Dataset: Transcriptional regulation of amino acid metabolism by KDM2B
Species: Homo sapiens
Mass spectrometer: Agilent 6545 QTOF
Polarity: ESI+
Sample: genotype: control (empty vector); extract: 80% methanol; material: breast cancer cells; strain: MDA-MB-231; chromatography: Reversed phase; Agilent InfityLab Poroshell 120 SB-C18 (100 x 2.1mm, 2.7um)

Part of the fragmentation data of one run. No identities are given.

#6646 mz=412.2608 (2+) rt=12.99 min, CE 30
398.252|4%
144.102|39%
142.122|6%
127.076|4%
117.074|3%
115.075|6%
102.055|8%
84.081|5%
83.050|100%
71.086|3%

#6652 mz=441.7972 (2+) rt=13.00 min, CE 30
159.122|6%
158.117|85%
142.123|4%
127.076|7%
116.108|16%
115.075|8%
113.060|4%
98.097|9%
84.053|5%
83.050|100%

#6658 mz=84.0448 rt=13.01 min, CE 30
84.045|100%
71.952|1%
70.085|4%
56.050|23%
55.055|27%
53.039|1%

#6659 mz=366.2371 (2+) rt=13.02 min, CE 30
159.122|6%
158.117|75%
142.122|7%
127.076|5%
116.108|12%
115.075|7%
113.060|4%
98.097|7%
84.053|5%
83.050|100%

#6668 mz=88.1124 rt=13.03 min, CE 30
72.999|11%
72.045|3%
70.066|100%
69.071|3%
68.050|3%
60.082|7%
56.050|7%

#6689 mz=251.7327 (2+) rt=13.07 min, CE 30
390.339|23%
373.311|13%
251.733|18%
233.117|8%
219.050|15%
196.173|28%
195.671|100%
98.985|29%
69.761|12%
57.071|21%

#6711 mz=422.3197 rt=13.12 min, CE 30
378.264|4%
377.261|46%
376.262|100%

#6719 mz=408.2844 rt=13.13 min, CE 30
377.261|18%
376.262|100%

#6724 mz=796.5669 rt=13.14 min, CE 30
421.318|5%
377.262|15%
376.263|100%

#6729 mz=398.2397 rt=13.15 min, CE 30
398.239|100%
380.268|2%
140.144|1%
58.066|2%

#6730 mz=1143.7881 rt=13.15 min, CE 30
377.261|12%
376.263|100%

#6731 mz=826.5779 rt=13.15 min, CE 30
377.262|15%
376.263|100%
74.097|5%

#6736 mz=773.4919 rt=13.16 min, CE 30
399.243|13%
398.239|100%
379.271|3%
378.264|4%
377.261|2%

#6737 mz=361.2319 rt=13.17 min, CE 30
307.931|31%
205.757|30%
136.062|57%
131.152|29%
121.101|30%
109.032|100%
95.086|41%
81.071|42%

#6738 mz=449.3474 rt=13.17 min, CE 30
376.262|5%
75.100|2%
74.097|100%

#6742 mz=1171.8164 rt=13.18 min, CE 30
611.887|2%
422.321|2%
421.319|17%
377.261|14%
376.263|100%
312.323|2%
86.097|2%

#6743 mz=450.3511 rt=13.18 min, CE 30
376.263|100%
75.100|5%
74.097|55%

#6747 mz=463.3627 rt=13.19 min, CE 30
377.262|13%
376.263|94%
89.116|2%
88.076|100%
87.092|5%

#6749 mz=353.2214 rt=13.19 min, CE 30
353.220|100%
349.521|1%
113.104|1%
93.290|1%
80.067|1%
70.697|4%

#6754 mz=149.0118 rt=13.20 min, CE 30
144.176|15%
121.029|16%
84.960|100%

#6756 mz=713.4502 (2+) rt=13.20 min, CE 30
446.276|3%
159.121|7%
158.117|100%
142.122|2%
127.076|3%
116.108|21%
115.076|2%
113.060|9%

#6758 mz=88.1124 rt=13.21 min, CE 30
72.999|13%
71.050|2%
70.066|100%
69.932|6%
69.071|4%
60.082|6%
56.050|4%
55.055|2%

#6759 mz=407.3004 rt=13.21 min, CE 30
377.261|2%
376.263|100%

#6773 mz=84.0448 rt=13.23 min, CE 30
84.045|100%
77.993|1%
71.952|2%
56.050|22%
55.055|22%

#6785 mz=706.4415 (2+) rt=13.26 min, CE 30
591.386|3%
446.276|8%
159.121|8%
158.117|100%
142.124|2%
127.076|4%
116.108|24%
115.075|3%
113.060|6%
98.096|12%

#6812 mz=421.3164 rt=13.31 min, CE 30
377.262|17%
376.263|100%
149.023|3%
85.102|3%
71.086|5%
57.071|2%

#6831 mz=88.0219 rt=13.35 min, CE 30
72.999|13%
70.066|100%
69.071|7%
60.082|5%
56.050|6%

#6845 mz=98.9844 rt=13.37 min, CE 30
98.985|100%
83.086|1%
81.071|1%
71.050|1%
69.035|1%
58.029|1%
55.055|1%

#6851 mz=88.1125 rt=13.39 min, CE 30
72.999|11%
72.045|3%
70.066|100%
69.071|3%
60.082|6%
56.050|4%

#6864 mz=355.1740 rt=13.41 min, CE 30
253.106|11%
249.185|3%
235.097|38%
209.152|5%
208.106|7%
207.101|100%
140.144|3%
97.065|3%
95.086|4%
57.071|13%
